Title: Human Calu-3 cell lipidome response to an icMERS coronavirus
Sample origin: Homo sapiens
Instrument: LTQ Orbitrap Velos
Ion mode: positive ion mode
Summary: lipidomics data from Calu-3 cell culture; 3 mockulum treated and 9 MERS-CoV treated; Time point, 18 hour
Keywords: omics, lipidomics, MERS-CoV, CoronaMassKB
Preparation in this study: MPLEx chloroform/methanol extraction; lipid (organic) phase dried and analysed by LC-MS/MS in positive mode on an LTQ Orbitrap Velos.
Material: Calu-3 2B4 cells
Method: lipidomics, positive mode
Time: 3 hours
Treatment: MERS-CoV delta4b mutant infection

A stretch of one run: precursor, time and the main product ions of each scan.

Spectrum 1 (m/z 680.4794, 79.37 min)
120.0042:25 145.1112:27 169.0792:29 181.9620:27 450.4600:28 456.4727:25 479.8431:24 512.2702:41 568.3295:63 580.9265:30 606.3754:100 662.4397:59

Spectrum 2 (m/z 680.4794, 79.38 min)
562.3026:13 569.0355:13 595.3582:29 599.2831:13 608.5338:14 620.2963:68 621.1687:22 622.2231:49 623.1920:32 624.4748:54 637.6804:13 661.8538:42 662.7072:100 663.5892:59

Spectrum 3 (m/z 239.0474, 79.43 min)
116.9681:40 117.9713:17 134.9788:3 138.0006:40 138.9847:3 156.0111:3 162.0007:21 179.0272:68 180.0112:4 180.9953:28 182.1541:6 195.0364:44 196.0398:100 197.0407:39

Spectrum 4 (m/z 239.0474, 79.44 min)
132.9254:5 178.1518:4 178.9810:100 180.9843:5 182.0889:7 194.9651:41 195.9799:94 197.0461:30 203.2382:2 220.1075:4 221.1056:26 222.1207:6

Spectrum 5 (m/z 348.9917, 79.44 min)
95.0853:44 104.9920:100 109.1015:62 121.1010:57 123.0796:51 123.1160:51 128.0361:35 179.0263:38 184.9856:99 261.1464:37 288.9825:95 289.1391:56 330.2091:37 331.2378:58

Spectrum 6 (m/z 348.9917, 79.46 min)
178.9923:9 207.2441:10 229.1653:8 261.1970:8 266.9997:16 288.3158:12 289.1980:26 291.1537:30 292.3149:18 303.2326:8 306.3190:8 307.3008:10 331.2908:100 332.2851:16

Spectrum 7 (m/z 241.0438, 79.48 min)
109.1349:4 123.1112:3 149.1481:2 179.1444:3 180.0732:5 180.9948:100 181.9568:47 183.1074:5 195.1709:4 198.0439:3 199.0224:8 205.1745:6 223.1649:45 224.2371:3

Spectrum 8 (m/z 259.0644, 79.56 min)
147.1401:8 156.9449:47 177.0741:13 198.2263:8 199.1703:20 200.9857:13 213.2445:8 215.2166:8 216.9684:100 223.2393:13 231.1948:15 240.2623:11 241.1988:89 242.2371:17

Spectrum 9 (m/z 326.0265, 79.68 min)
222.9935:3 223.9785:8 224.9792:32 265.0053:3 266.0062:42 266.9898:100

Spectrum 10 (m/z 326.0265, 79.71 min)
181.0880:9 237.0470:7 252.2630:7 265.1748:19 266.0000:100 267.0517:36 268.0594:6 280.3273:7 284.2057:9 289.2061:7 290.2584:9 307.2218:55 308.2042:59 309.2040:30

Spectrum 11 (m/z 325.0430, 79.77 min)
181.0159:13 233.2863:9 237.1150:9 243.1577:10 264.1445:13 265.0498:78 266.0922:13 267.1439:26 279.1437:17 283.2548:11 289.2622:18 306.2679:36 307.2728:100 308.2708:13

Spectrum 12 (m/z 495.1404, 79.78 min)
109.1011:2 259.0651:100 327.0779:17 383.1410:56 439.2034:88

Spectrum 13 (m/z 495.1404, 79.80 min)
258.9840:84 383.1616:7 407.1978:2 413.2823:5 434.2895:4 435.2559:10 437.2015:5 439.1738:100 459.4131:2 476.4251:6 477.3654:19 478.3914:4

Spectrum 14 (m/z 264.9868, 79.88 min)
95.0854:2 97.1012:3 109.1010:2 135.1171:2 207.0030:3 221.9928:7 222.9771:100 223.9785:15 241.9877:2 247.2426:8 247.9718:2 264.9872:76

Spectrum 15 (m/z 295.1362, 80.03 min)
123.0778:8 157.1431:6 179.0846:20 207.0788:6 221.0698:6 222.2320:5 235.1843:26 237.1043:33 249.2441:6 251.2599:6 253.0877:11 259.2478:8 277.2032:100 278.2563:10

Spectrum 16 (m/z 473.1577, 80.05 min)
103.0752:13 104.9922:16 116.9683:8 128.8865:3 187.1130:3 195.0362:72 211.0931:4 237.0833:53 296.9428:5 325.1632:4 361.1574:27 389.6960:3 399.2003:3 417.2194:100

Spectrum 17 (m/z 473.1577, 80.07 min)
195.0482:10 237.0356:100 287.0997:4 385.2893:4 388.0952:7 391.1693:4 399.2862:5 413.3466:14 415.1581:9 417.2447:69 437.2975:5 454.3798:6 455.3842:21 456.2989:6

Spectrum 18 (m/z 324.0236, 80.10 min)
179.0273:4 222.9769:18 239.0005:4 264.0036:43 264.9873:100

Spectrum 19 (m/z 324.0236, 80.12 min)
137.0675:10 179.0620:18 180.0426:10 236.0901:11 263.1687:19 264.0449:52 265.1357:33 266.2231:15 279.2113:9 282.1495:12 288.2980:9 305.2566:94 306.2046:100 307.1699:43

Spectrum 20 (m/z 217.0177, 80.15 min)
83.1140:4 111.1287:7 114.0951:4 115.0955:12 129.0545:6 133.0017:3 155.0678:26 157.0652:100 158.0762:13 173.1122:52 174.0345:3 175.1609:16 199.0664:54 200.1228:4

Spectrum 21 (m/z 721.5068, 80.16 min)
171.8392:3 184.0735:100 185.0771:12 237.8838:3 366.3931:3 400.9978:5 448.1718:4 493.8819:3 520.0603:4 533.1595:3 578.0723:4 661.8029:3

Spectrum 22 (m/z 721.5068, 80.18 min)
184.0212:27 579.5567:12 580.5859:10 597.5333:16 636.2845:15 637.1181:21 661.6664:43 662.8229:11 663.7314:18 664.7087:10 685.5399:11 694.8633:10 703.4561:100 704.5643:45

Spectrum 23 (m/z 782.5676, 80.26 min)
509.4842:3 523.5505:3 537.4752:3 599.5381:20 697.3455:3 722.5975:3 723.5215:100 724.4425:8 764.0024:3 764.7835:2

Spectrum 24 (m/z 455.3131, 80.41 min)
209.1326:15 315.2015:39 323.1497:12 325.2730:18 329.3320:28 359.1471:12 373.0949:39 395.2914:83 396.3575:15 397.2914:21 419.4540:16 436.7056:22 437.4164:100 438.4532:30

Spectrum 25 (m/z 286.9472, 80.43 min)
104.9698:100 205.0243:13 213.2094:10 227.1669:13 228.9857:31 241.2495:7 242.2640:7 243.2166:11 244.1231:5 245.1009:13 251.2724:6 268.2401:14 269.2716:35 270.2584:11

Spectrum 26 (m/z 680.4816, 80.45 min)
568.5540:10 574.4134:9 595.2375:33 596.2838:15 598.5875:10 620.3086:39 621.2429:21 622.6169:34 623.4403:12 624.5486:52 644.8251:15 662.5394:100 663.4880:53 671.6866:16

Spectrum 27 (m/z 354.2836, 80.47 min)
102.9912:100 164.1256:2 175.0398:51 266.2395:2 294.1732:6 295.2175:3 296.0994:4 311.2465:2 336.3348:18 337.2641:25

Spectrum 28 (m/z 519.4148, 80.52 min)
347.3323:5 387.2784:6 417.4327:5 434.4433:12 445.3522:11 457.5576:6 459.3740:33 460.4697:6 461.2742:23 475.4586:11 483.4257:7 489.1288:6 501.4894:100 502.4926:21

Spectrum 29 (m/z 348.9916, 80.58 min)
163.0675:7 179.0582:8 187.0809:6 195.1610:6 233.2232:6 266.9857:19 289.2175:20 291.1462:22 303.3764:10 305.3063:21 307.1696:24 313.3141:7 330.3582:15 331.2579:100

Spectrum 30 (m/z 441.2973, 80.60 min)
259.1162:19 309.2215:18 311.2533:13 315.2464:30 353.3129:24 359.2073:16 367.2544:19 381.3073:73 383.2539:29 385.2574:11 399.4764:13 405.4066:18 423.3070:100 424.2890:29

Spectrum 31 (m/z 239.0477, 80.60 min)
116.9680:53 117.9713:21 134.9789:4 138.0005:48 156.0112:4 162.0005:23 179.0270:58 180.0109:4 180.9951:30 182.1542:11 195.0362:43 196.0397:100 196.1695:4 197.0406:42

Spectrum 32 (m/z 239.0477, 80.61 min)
133.0070:3 138.1268:4 164.2072:3 178.1777:5 179.0049:78 181.0338:5 182.1053:8 195.0121:47 196.0301:100 197.0128:37 203.2096:2 220.2153:4 221.1767:24 222.1717:6

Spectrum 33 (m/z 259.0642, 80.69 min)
89.9400:12 156.8971:68 175.1801:12 177.0362:14 185.0722:15 198.1092:11 199.1047:25 201.1773:18 216.0833:18 216.9694:100 223.1573:14 240.1713:27 241.1592:83 242.0522:35

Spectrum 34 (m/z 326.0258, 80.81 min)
98.9840:15 153.0703:3 163.0347:3 174.9923:3 183.0232:3 197.0795:3 223.9949:23 224.9793:53 233.0368:6 249.9742:13 266.0061:14 266.9871:100 267.0114:20 267.9936:7

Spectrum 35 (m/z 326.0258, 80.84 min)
132.9949:7 197.0186:15 245.0793:14 251.0683:40 253.1838:10 265.9356:13 267.0645:100 269.1270:9 283.2529:7 285.2651:16 291.3035:8 308.2302:13 309.2467:42 310.2543:9

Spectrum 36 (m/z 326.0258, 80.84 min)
222.9943:2 223.9785:5 224.9794:18 265.0052:3 266.0063:45 266.9899:100

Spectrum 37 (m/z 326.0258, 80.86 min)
180.0712:6 181.1165:10 264.9745:15 266.0739:100 267.0746:31 268.1836:8 284.1954:8 289.3067:6 290.3083:9 291.2947:7 298.3373:5 307.2604:46 308.2875:57 309.2449:20

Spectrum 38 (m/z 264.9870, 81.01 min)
95.0854:2 97.1010:3 109.1012:2 135.1170:2 221.9928:7 222.9769:100 223.9784:16 241.9881:2 247.2421:8 247.9716:2 264.9871:75

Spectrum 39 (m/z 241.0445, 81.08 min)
139.9685:24 139.9974:90 140.9812:7 158.0080:10 163.9686:20 163.9975:42 177.0088:9 180.9952:20 181.0240:83 181.1704:11 181.9792:100 182.0087:8 182.9919:56 199.0348:9

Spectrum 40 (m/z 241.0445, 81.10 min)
180.0848:4 180.9889:100 181.9478:43 183.0746:6 195.1089:3 197.9761:3 199.1175:5 205.1366:13 213.2251:2 222.1313:11 223.1348:43 224.1722:5

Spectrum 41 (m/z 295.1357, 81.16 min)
123.0686:12 137.0996:7 179.0481:19 207.1613:8 221.1814:9 235.0958:24 237.0464:34 239.1524:6 249.1266:9 253.1996:11 259.2227:13 267.2132:7 277.2564:100 278.2502:14

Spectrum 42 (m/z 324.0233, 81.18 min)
179.0274:3 222.9769:23 239.0005:4 264.0036:43 264.9874:100

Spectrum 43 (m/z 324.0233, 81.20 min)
179.0150:26 180.0617:17 235.1761:14 236.2283:13 238.9411:16 262.8901:22 264.1337:77 265.0387:37 266.0889:18 281.2064:15 289.2852:14 305.2275:100 306.2262:99 307.2420:41

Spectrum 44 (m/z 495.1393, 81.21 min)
217.0183:3 259.0650:100 327.0781:13 383.1409:47 439.2033:75

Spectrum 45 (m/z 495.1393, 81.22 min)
259.0530:100 309.2439:2 383.2483:5 409.6968:2 413.3256:7 434.4741:5 435.3933:10 437.3566:6 439.2225:89 439.8244:3 459.5245:3 476.4169:7 477.4759:17 478.3426:2

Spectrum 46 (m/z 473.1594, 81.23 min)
103.0752:7 104.9922:13 116.9678:8 195.0361:69 237.0829:60 253.1410:4 267.1187:4 277.0442:4 296.9441:6 320.9689:4 325.1667:4 361.1574:31 413.3564:4 417.2196:100

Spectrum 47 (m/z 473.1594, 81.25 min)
194.9457:9 237.0305:100 290.9557:3 385.4211:4 388.2484:5 391.1897:4 413.0630:14 414.2017:5 415.2466:11 417.2672:66 429.3687:3 454.4616:9 455.4184:20 456.2705:5

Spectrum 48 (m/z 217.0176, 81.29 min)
58.9780:5 99.0667:4 114.0840:4 115.0432:5 135.0458:4 155.0204:18 157.0361:100 157.9610:8 172.9446:29 175.1188:8 181.0193:6 194.0527:4 198.2326:11 199.1438:26

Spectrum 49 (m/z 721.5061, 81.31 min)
184.0064:45 437.3489:19 533.5196:17 636.5028:30 637.3828:39 639.5510:19 660.7867:45 661.6074:100 662.7811:30 663.6065:51 677.5197:15 702.8383:40 703.6725:99 704.6153:36

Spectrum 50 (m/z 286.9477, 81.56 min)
105.0046:100 177.1033:5 187.1972:4 205.0488:21 213.1341:9 227.1164:10 228.0434:5 228.9033:22 243.1570:5 244.1682:7 245.0348:8 251.1741:5 269.2406:37 270.1952:8

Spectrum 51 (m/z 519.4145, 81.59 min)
95.0845:89 109.1013:73 163.1478:64 179.0264:94 219.8375:64 267.3301:58 305.9382:59 426.8127:58 452.8068:100 459.2987:89 461.3119:70 467.1224:67 491.0873:63 495.4966:70

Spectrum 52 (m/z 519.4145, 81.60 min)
255.2596:6 434.1988:8 435.2403:15 437.1450:9 443.3805:7 445.4702:10 453.4929:8 459.3830:34 460.4124:6 461.3201:28 477.4369:12 501.5121:100 502.4738:16 510.7737:9

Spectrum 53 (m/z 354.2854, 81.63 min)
103.0083:100 175.0506:48 222.1298:3 266.2068:2 294.1655:7 295.1080:3 296.1644:3 312.2428:3 336.3022:25 337.2127:24

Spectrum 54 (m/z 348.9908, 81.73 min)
179.0535:9 187.0389:7 261.2223:7 267.0159:19 277.2744:8 289.2395:27 291.2409:17 305.2564:8 307.3206:6 308.1718:7 313.3844:10 331.2770:100 332.3490:18 340.3101:9

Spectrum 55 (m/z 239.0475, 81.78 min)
116.9680:57 117.9713:27 134.9787:4 138.0005:32 156.0116:3 162.0006:15 179.0271:30 180.0113:3 180.9951:19 182.1539:8 195.0363:46 196.0397:100 196.1692:3 197.0407:29

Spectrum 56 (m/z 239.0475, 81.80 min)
124.0819:3 133.0178:3 138.1413:2 178.0455:3 178.9388:70 180.9617:6 182.1894:8 193.1646:2 194.9685:49 195.9799:100 196.9719:33 220.0932:5 221.1609:27 222.1499:6

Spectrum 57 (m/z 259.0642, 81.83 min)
123.0703:12 156.9204:25 177.0881:10 185.1129:10 196.1570:7 199.0967:39 201.0871:10 202.1287:9 203.1882:7 215.1750:10 216.9641:100 231.2087:15 241.1542:65 242.1755:14

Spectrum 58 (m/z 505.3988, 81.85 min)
261.0777:4 345.3277:7 423.1791:10 443.3145:5 445.2933:34 446.2573:8 447.3082:14 460.3861:5 469.3942:8 486.5112:6 487.4970:100 488.3869:27 496.8139:21 497.5815:5

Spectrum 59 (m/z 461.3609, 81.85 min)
104.9920:6 125.9427:6 138.0014:7 149.0234:100 179.0260:12 195.1001:11 222.9772:11 255.1217:18 269.1339:6 274.0357:7 387.1709:8 387.2308:6 401.2613:7 401.2976:6

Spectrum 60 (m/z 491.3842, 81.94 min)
329.3840:7 389.4493:8 403.4007:16 406.2799:9 407.0896:9 409.1620:29 417.4396:9 429.3945:7 431.2910:44 433.3907:22 447.3803:8 455.5188:9 473.4437:100 474.4369:23

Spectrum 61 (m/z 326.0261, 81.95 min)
222.9940:4 223.9786:7 224.9794:34 265.0049:3 266.0064:41 266.9900:100

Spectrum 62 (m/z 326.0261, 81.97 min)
181.0373:7 193.0853:7 251.0901:9 263.3051:6 265.0628:12 266.0322:100 267.1061:41 268.0068:10 284.2080:11 289.2624:9 290.2912:7 307.2081:55 308.2744:73 309.2441:18

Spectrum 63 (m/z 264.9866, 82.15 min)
95.0854:3 97.1012:3 109.1014:2 135.1171:2 149.1327:2 221.9928:7 222.9769:100 223.9784:17 241.9880:2 247.2424:9 247.9720:2 264.9872:80

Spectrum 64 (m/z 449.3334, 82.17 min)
104.9915:49 123.1170:37 138.0006:42 149.0238:62 150.0274:58 179.0266:100 184.9862:46 197.0362:31 208.1446:39 259.1934:38 266.9865:50 367.1797:35 389.2275:46 431.3500:35

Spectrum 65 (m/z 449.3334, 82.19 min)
141.0549:26 142.0464:17 289.2668:10 290.1610:16 291.0992:22 308.3381:8 309.2837:8 361.2178:12 367.1909:8 389.2987:38 391.2770:20 413.3726:11 431.3744:100 432.3568:12

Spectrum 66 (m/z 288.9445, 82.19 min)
104.9922:100 106.0861:54 107.0896:3 144.9403:3 172.9717:16 174.9144:13 174.9473:3 201.1233:2 227.2007:30 228.2050:3 270.2434:3

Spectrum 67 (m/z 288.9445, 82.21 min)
88.0089:24 104.9410:98 106.1140:100 227.2327:50 228.2418:9 229.0699:35 230.9712:20 243.1783:13 247.0765:9 248.1377:7 253.2137:9 261.2890:10 271.2795:57 272.1059:12

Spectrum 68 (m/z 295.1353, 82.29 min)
123.0609:8 137.0598:7 179.0344:14 207.0899:8 221.1668:11 223.2215:9 235.1762:18 237.0494:31 238.1531:8 249.1392:13 253.1237:8 259.1677:12 277.1876:100 278.1856:15

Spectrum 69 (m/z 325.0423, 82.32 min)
123.0572:9 181.0509:14 237.1666:9 251.1661:7 264.1009:12 265.0056:91 266.1175:16 267.0681:28 279.2570:8 283.2562:14 289.2615:21 306.2504:32 307.2095:100 308.2033:13

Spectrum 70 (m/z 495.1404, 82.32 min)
259.0650:100 383.1410:12 439.2033:42

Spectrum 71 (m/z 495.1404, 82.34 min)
259.0036:100 337.2405:2 383.2078:7 413.3715:6 421.2626:2 434.4827:4 435.2852:9 436.4197:3 437.3059:5 439.2050:88 476.4656:11 477.4510:24 478.3307:5

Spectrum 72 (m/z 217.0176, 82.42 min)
111.0595:5 114.1333:2 115.1097:4 129.1471:4 135.0190:5 155.1183:31 157.0624:100 158.0354:9 173.0495:39 176.0726:4 199.1475:51

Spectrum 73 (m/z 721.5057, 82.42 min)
125.1049:4 141.9805:5 184.0735:100 185.0770:7 185.1082:5 192.9939:4 205.8033:4 214.1703:4 359.7944:4 397.2736:6 401.0042:8 685.0209:5 692.4177:4

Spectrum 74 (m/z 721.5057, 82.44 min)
184.0515:39 397.3226:17 597.5698:20 605.7318:13 633.5825:17 636.4045:36 637.3445:17 639.4463:30 661.4305:100 662.3279:15 663.5030:41 702.6923:26 703.6257:86 704.6318:43

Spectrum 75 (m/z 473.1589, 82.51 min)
103.0751:9 104.9921:11 107.9663:4 116.9681:6 195.0362:81 195.0983:4 227.0399:4 237.0833:42 296.9417:9 305.0922:5 305.9542:4 361.1568:37 417.2193:100 422.7618:3

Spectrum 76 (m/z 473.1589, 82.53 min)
195.0009:10 237.0735:100 385.3303:4 388.2804:5 391.1574:5 412.5044:4 413.2323:10 415.2404:8 417.3153:70 428.7236:3 437.4600:5 454.4540:6 455.4342:25 456.3935:8

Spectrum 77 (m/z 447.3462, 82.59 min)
83.0208:3 85.0201:28 99.0257:25 141.0575:91 148.9330:13 287.9316:4 289.0986:100 307.1763:43 387.2018:2 389.2174:2 429.3998:9 431.1552:2

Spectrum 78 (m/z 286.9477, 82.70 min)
104.9115:100 128.9507:4 153.0492:4 205.0409:12 213.2442:6 226.1562:6 227.1177:12 228.7838:20 244.1763:9 245.1348:12 259.2478:5 268.2910:13 269.1454:33 270.2004:14

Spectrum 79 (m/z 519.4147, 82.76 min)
325.1771:5 431.3860:14 433.9573:7 436.8354:9 437.5326:5 443.3004:6 445.2206:13 457.5186:9 459.2266:35 461.4164:29 477.3294:8 483.3406:6 501.4577:100 502.4299:24

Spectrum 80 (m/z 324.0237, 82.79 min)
137.1552:10 179.0399:18 180.1494:21 235.2621:14 239.0561:18 250.1968:10 263.2084:33 264.1038:74 265.1424:31 281.1625:14 282.1706:17 305.2309:97 306.3238:100 307.3468:36

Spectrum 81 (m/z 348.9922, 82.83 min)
104.9923:100 105.0762:16 109.1010:25 123.0814:16 150.0710:15 163.9158:17 184.9857:69 220.0547:15 261.1462:20 288.9855:28 291.0093:20 331.1831:23 331.2502:24 342.2599:18

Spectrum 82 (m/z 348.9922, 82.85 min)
187.0459:10 233.1183:8 261.1869:8 267.0739:17 273.2320:7 277.1850:6 287.2154:8 288.3576:10 289.1004:37 291.1757:21 313.3601:7 330.3694:11 331.2821:100 332.2220:9

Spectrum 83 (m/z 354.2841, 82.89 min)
103.0009:100 175.0306:51 266.2043:3 269.1763:3 272.1182:3 280.3299:2 294.1778:4 295.0875:4 296.1488:4 308.3730:2 318.2727:2 319.3410:2 336.2560:21 337.2787:22

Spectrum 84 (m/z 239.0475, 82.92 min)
116.9680:100 117.9713:43 134.9785:4 138.0006:54 138.9846:10 156.0110:5 162.0006:18 163.9685:4 179.0271:13 180.9951:24 182.1541:11 195.0363:20 196.0397:43 197.0408:18

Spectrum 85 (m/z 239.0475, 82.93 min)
124.0690:3 133.0341:4 177.9961:4 178.9362:76 181.0335:7 182.1645:10 193.1573:4 194.9695:49 195.9744:100 196.9955:38 203.1648:4 220.1736:5 221.0799:32 222.0952:7

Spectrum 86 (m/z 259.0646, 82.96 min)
115.0950:8 150.1677:8 156.9161:53 177.0552:10 189.2368:9 199.0453:21 201.2063:6 213.1770:6 217.0833:100 230.2603:8 231.2061:10 240.2738:17 241.1997:81 242.1576:20

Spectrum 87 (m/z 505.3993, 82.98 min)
417.3011:14 420.1173:14 421.0329:8 423.1554:19 444.8314:8 445.4978:25 447.2997:32 461.5484:9 463.4856:11 469.4699:18 487.4510:100 488.4395:28 496.8559:33 497.4591:8

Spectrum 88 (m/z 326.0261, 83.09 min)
98.9840:16 163.0354:3 174.9928:4 183.0229:3 197.0787:3 216.9890:3 223.9949:23 224.9793:57 233.0365:5 249.9743:11 266.0063:14 266.9874:100 267.0117:18 267.9941:6

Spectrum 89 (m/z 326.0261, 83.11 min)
133.1201:6 137.0844:7 177.0507:7 182.9922:11 197.1393:15 245.0870:13 250.9942:42 253.1599:12 267.0467:100 268.2225:6 285.0546:12 291.3222:8 308.1897:13 309.3213:31

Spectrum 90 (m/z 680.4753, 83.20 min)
595.0940:15 595.9459:12 599.3366:12 605.5825:10 606.5804:10 620.4520:42 621.3176:14 622.6536:38 624.5067:43 635.4144:9 644.7073:10 661.7738:15 662.6215:100 663.6058:75

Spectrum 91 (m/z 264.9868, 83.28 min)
95.0855:3 97.1010:3 109.1012:2 111.1168:2 135.1170:2 221.9924:6 222.9769:100 223.9784:17 241.9877:2 247.2420:8 247.9723:2 264.9871:77
